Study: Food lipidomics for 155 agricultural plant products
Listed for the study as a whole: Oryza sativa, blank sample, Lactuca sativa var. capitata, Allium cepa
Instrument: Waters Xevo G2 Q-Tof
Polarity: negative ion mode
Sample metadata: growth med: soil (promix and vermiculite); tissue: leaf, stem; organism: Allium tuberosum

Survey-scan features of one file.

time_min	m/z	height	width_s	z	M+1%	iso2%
0.10	176.846	1.2e3	1	-	-	-
0.13	176.842	1.1e3	3	-	-	-
0.13	221.842	9.1e2	6	-	-	-
0.19	219.845	1.0e3	3	-	-	-
0.21	176.845	1.0e3	5	-	-	-
0.22	180.839	9.1e2	3	-	-	-
0.22	210.949	8.6e2	5	-	-	-
0.23	254.829	1.5e3	2	-	-	-
0.23	146.966	1.3e3	2	-	-	-
0.23	252.833	9.5e2	2	-	-	-
0.24	325.094	1.4e3	3	-	-	-
0.24	162.938	8.5e2	3	-	-	-
0.25	161.045	1.0e3	4	-	-	-
0.26	341.109	6.6e3	5	-	-	-
0.26	179.055	2.7e3	4	-	-	-
0.26	355.104	2.4e3	5	1	21	-
0.26	113.024	1.9e3	4	-	-	-
0.26	143.036	1.1e3	4	-	-	-
0.26	158.977	1.0e3	2	1	20	-
0.26	282.113	1.3e3	3	-	-	-
0.28	101.024	1.3e3	4	-	-	-
0.28	431.191	1.1e3	4	-	-	-
0.28	143.034	1.1e3	4	-	-	-
0.29	112.988	2.2e3	3	-	-	-
0.29	245.013	8.2e2	3	1	25	-
0.30	367.109	1.5e3	2	-	-	-
0.30	173.009	4.5e3	4	-	-	-
0.30	174.015	2.1e3	2	-	-	-
0.30	355.099	1.4e3	2	-	-	-
0.30	435.220	1.3e3	4	-	-	-
0.31	142.999	3.7e3	3	1	10	-
0.35	285.040	2.1e3	5	-	-	-
0.40	178.978	1.3e3	4	-	-	-
0.41	146.938	1.7e3	2	-	-	-
0.41	180.923	1.5e3	3	-	-	-
0.41	336.860	1.2e3	2	-	-	-
0.41	102.948	1.4e3	2	-	-	-
0.42	190.929	1.9e3	2	-	-	-
0.42	182.923	1.2e3	3	-	-	-
0.43	206.973	1.7e3	3	-	-	-
0.43	182.919	1.5e3	3	-	-	-
0.44	210.950	9.9e2	11	-	-	-
0.44	134.864	8.6e2	5	-	-	-
0.47	180.839	1.1e3	5	-	-	-
0.47	109.039	9.3e2	2	-	-	-
0.53	178.842	2.3e3	62	-	-	-
0.54	219.848	9.8e2	3	-	-	-
0.63	221.843	8.8e2	9	-	-	-
0.70	180.841	1.1e3	18	-	-	-
0.70	109.037	9.0e2	4	-	-	-
0.74	219.846	1.6e3	9	-	-	-
0.81	176.844	1.4e3	29	-	-	-
0.83	219.845	1.2e3	8	-	-	-
0.84	221.843	1.1e3	18	-	-	-
0.90	291.196	1.2e3	5	-	-	-
0.99	219.844	1.0e3	5	-	-	-
1.04	176.843	1.2e3	4	-	-	-
1.14	320.716	8.7e2	1	-	-	-
1.16	180.838	1.1e3	14	-	-	-
1.22	221.839	8.8e2	2	-	-	-
1.25	100.928	8.8e2	3	-	-	-
1.39	219.844	1.6e3	4	-	-	-
1.42	219.842	1.1e3	2	-	-	-
1.43	221.841	9.6e2	8	-	-	-
1.43	481.260	9.5e2	3	-	-	-
1.47	221.845	8.6e2	5	-	-	-
1.49	100.932	9.4e2	4	-	-	-
1.49	513.312	1.0e3	3	1	38	-
1.50	559.314	3.0e3	3	1	34	-
1.52	178.842	2.4e3	77	-	-	-
1.52	325.183	1.0e3	5	1	21	-
1.54	176.843	1.5e3	35	-	-	-
1.55	221.843	1.0e3	25	-	-	-
1.55	219.844	1.6e3	10	-	-	-
1.56	180.838	8.9e2	9	-	-	-
1.58	564.332	1.9e3	3	-	-	-
1.60	483.275	1.1e3	4	-	-	-
1.61	476.279	3.2e3	5	-	-	-
1.62	666.061	1.2e3	9	1	58	-
1.63	477.281	9.2e2	4	-	-	-
1.67	564.325	9.3e2	3	-	-	-
1.74	109.040	1.0e3	7	-	-	-
1.75	219.847	1.2e3	8	-	-	-
1.75	158.973	8.9e2	4	-	-	-
1.76	339.201	9.9e2	5	-	-	-
1.79	485.283	1.4e4	4	1	30	9
1.80	723.436	8.4e2	3	1	43	-
1.84	219.843	1.5e3	7	-	-	-
1.85	767.417	1.2e3	2	-	-	-
1.89	180.839	1.3e3	8	-	-	-
1.93	452.281	1.4e3	4	-	-	-
1.94	158.978	1.0e3	1	-	-	-
1.96	221.843	1.0e3	6	-	-	-
1.98	176.840	1.3e3	2	-	-	-
1.98	195.811	9.1e2	1	-	-	-
2.00	176.843	1.5e3	4	-	-	-
2.04	713.414	1.3e3	4	1	36	-
2.05	915.496	9.9e2	3	-	-	-
2.06	781.440	1.2e3	4	1	69	16
2.09	221.842	1.2e3	4	-	-	-
